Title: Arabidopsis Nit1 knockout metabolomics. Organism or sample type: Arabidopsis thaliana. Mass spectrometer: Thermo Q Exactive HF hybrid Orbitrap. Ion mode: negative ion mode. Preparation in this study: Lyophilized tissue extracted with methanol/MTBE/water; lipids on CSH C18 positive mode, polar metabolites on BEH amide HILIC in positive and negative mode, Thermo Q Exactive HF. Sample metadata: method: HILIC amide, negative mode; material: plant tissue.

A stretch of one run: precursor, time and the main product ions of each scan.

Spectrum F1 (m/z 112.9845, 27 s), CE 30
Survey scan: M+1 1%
mz,intensity
69.202,90
79.039,100

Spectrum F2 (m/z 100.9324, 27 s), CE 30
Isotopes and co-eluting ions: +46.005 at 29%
mz,intensity
52.990,1
73.028,2
83.085,1
100.932,100

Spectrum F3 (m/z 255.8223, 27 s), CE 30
mz,intensity
217.850,2
219.845,100
255.822,5

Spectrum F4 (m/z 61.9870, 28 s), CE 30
mz,intensity
61.987,100

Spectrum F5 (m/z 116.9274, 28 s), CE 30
mz,intensity
73.028,1
99.925,16
116.927,100

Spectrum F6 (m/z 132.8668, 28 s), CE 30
mz,intensity
71.013,6
89.971,1
115.003,10
132.867,100

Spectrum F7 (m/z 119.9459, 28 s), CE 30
mz,intensity
56.032,3
61.054,2
61.987,100

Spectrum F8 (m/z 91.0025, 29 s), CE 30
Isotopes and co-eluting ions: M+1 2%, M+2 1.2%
mz,intensity
59.152,100
79.344,98
85.292,100

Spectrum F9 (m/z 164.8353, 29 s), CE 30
mz,intensity
61.987,6
75.007,2
105.018,1
121.028,8
164.836,100

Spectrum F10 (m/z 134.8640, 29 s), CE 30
mz,intensity
51.946,1
63.971,1
96.923,1
134.864,100

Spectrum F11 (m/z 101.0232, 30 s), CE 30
mz,intensity
99.925,66
100.903,2
100.932,100
100.960,4

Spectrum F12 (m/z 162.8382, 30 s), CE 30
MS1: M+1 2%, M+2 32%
mz,intensity
61.987,29
162.838,100

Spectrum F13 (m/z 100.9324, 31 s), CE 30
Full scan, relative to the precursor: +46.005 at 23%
mz,intensity
59.013,1
73.028,2
84.891,1
100.932,100

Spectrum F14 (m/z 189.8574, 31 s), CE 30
mz,intensity
61.987,18
101.951,5
143.864,100
161.875,46
189.858,18

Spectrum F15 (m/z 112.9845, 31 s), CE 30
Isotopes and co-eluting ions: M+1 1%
mz,intensity
54.764,100
61.101,77
61.658,87
87.282,89

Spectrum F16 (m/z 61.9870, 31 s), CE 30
mz,intensity
61.987,100

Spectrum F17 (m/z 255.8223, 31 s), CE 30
mz,intensity
219.845,100
255.822,5

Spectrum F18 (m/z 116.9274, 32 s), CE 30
mz,intensity
73.028,1
99.925,17
116.927,100

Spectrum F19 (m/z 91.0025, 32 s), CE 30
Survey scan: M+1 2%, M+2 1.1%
mz,intensity
53.827,88
66.269,100
84.365,81

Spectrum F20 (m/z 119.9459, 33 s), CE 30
mz,intensity
58.303,3
61.278,2
61.987,100
116.927,3

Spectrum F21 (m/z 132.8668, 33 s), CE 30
mz,intensity
50.021,2
71.012,6
115.002,10
132.867,100

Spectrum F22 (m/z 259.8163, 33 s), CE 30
mz,intensity
221.842,100
221.868,2
223.839,58
259.816,8

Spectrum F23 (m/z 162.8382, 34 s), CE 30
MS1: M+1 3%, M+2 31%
mz,intensity
61.987,29
116.919,1
162.838,100

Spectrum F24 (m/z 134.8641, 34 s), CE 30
mz,intensity
55.150,1
59.621,1
62.972,1
64.535,1
84.761,1
89.785,2
134.864,100

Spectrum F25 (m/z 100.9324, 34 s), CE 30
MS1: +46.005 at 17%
mz,intensity
59.013,1
63.060,1
66.934,1
73.028,3
100.932,100

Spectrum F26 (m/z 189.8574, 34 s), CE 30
mz,intensity
61.987,20
101.951,4
143.864,100
161.875,50
189.857,13

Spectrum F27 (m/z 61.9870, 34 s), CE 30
mz,intensity
61.987,100

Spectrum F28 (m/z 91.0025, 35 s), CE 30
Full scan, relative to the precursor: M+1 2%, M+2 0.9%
mz,intensity
72.727,100
83.884,91

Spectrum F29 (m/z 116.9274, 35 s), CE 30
mz,intensity
73.028,1
99.925,16
116.927,100

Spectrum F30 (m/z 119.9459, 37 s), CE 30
mz,intensity
61.987,100
70.137,3
70.825,3
93.978,3
